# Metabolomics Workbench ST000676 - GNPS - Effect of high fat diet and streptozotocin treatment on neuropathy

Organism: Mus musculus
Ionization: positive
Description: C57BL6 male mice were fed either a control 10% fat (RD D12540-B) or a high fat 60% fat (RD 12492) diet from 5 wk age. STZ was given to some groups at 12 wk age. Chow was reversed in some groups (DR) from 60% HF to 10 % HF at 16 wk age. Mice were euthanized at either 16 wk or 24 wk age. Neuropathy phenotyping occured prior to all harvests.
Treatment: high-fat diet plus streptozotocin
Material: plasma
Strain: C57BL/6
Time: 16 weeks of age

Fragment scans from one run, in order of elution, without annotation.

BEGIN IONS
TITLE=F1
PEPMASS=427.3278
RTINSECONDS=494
71.0835 1
105.0221 1
105.0301 4
118.9159 2
121.1060 4
139.1071 2
149.0154 1
162.9463 14
162.9652 2
185.1147 14
222.0107 1
262.9750 3
264.2637 5
264.2841 2
315.2437 8
341.1232 6
341.1504 2
344.9849 3
383.1660 12
383.1898 7
418.3236 23
427.3286 100
END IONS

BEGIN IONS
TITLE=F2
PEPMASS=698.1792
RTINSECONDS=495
521.1348 11
594.1609 13
638.1512 100
656.1591 11
698.1744 46
END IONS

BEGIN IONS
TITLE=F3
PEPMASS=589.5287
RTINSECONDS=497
59.0616 16
221.1098 10
311.2314 4
369.3569 8
370.3443 13
370.3625 9
589.5234 100
END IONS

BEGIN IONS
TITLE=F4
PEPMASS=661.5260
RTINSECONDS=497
59.0630 9
301.1403 24
312.2967 5
339.2859 1
369.1756 1
369.3410 8
383.1395 1
383.1541 4
383.3124 3
383.3290 3
579.2953 3
661.5285 100
END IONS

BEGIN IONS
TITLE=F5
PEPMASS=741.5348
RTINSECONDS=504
282.2773 3
283.2831 3
355.1856 1
361.2729 2
362.2752 2
373.1963 2
439.3401 1
467.3704 6
468.3760 11
551.5015 2
552.5045 6
597.4623 1
599.4415 1
741.5418 100
END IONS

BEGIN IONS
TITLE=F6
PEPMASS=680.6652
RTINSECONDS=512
59.0628 16
264.2688 1
369.3497 1
439.2025 1
495.2644 4
551.3272 5
604.6015 5
607.3889 8
622.6126 1
662.6451 1
663.4521 29
678.4944 1
680.6647 100
END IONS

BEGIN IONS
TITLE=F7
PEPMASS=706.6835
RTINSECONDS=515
59.0624 8
189.1598 2
301.2076 1
319.2298 1
320.2268 1
335.2147 1
336.2213 2
337.2302 2
369.3502 10
370.3522 15
371.3521 2
407.3201 2
409.3197 1
409.3312 2
415.3166 1
429.2352 2
591.5923 1
601.5188 3
601.5446 1
629.5065 1
629.5332 2
630.6044 2
671.4114 2
671.6180 1
689.5654 2
689.5974 2
704.3826 2
706.6833 100
END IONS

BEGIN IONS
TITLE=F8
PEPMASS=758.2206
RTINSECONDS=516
147.0648 1
184.0727 3
207.0319 1
221.0827 3
266.9990 1
281.0503 15
295.1029 1
326.9658 1
341.0171 6
355.0699 5
369.1182 1
415.0327 6
429.0860 9
503.1059 14
741.1850 1
755.8058 1
758.2203 100
END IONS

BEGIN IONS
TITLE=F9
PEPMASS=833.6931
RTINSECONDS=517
59.0618 2
184.0744 3
185.0753 3
186.0801 1
649.5124 1
650.5258 4
727.5587 2
751.5237 1
751.5740 2
773.4012 2
773.4756 1
773.4966 2
773.6438 1
774.0836 1
774.4746 1
774.5062 2
774.5474 1
833.7009 100
END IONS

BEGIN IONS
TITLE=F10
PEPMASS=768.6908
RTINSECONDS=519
88.1129 9
184.0737 3
282.2788 18
341.3025 2
369.3486 1
389.3059 16
467.3626 1
467.3795 3
469.3825 2
495.4025 8
542.8386 1
551.5021 1
551.5282 1
579.5417 10
627.5153 3
627.5485 8
653.5135 2
667.2324 1
669.6572 1
686.5506 1
704.6001 1
709.2646 1
709.5504 1
750.5551 2
751.5554 1
751.6420 2
768.6830 100
END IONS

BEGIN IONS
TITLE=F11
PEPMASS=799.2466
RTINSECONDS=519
59.0625 8
149.0225 7
150.0261 2
167.0303 3
184.0712 3
279.1562 3
391.2833 33
392.2892 33
409.3107 2
521.4911 3
543.3894 2
599.4894 2
636.5979 2
698.5383 1
705.5876 1
717.5580 2
737.4446 1
739.4277 2
781.5312 1
799.2514 100
END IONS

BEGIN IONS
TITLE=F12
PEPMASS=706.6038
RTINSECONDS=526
147.1184 7
189.1614 4
217.1917 5
255.2070 5
283.2401 5
284.1993 4
287.2782 5
301.2218 9
319.2282 6
335.2115 6
336.2257 9
337.2290 13
337.2414 7
338.2364 15
367.3353 34
369.3494 75
370.3541 83
385.3458 100
386.3456 5
591.5678 9
642.5969 11
646.1246 8
647.5371 4
670.5762 9
688.5279 4
688.5759 14
689.5686 10
689.6149 6
END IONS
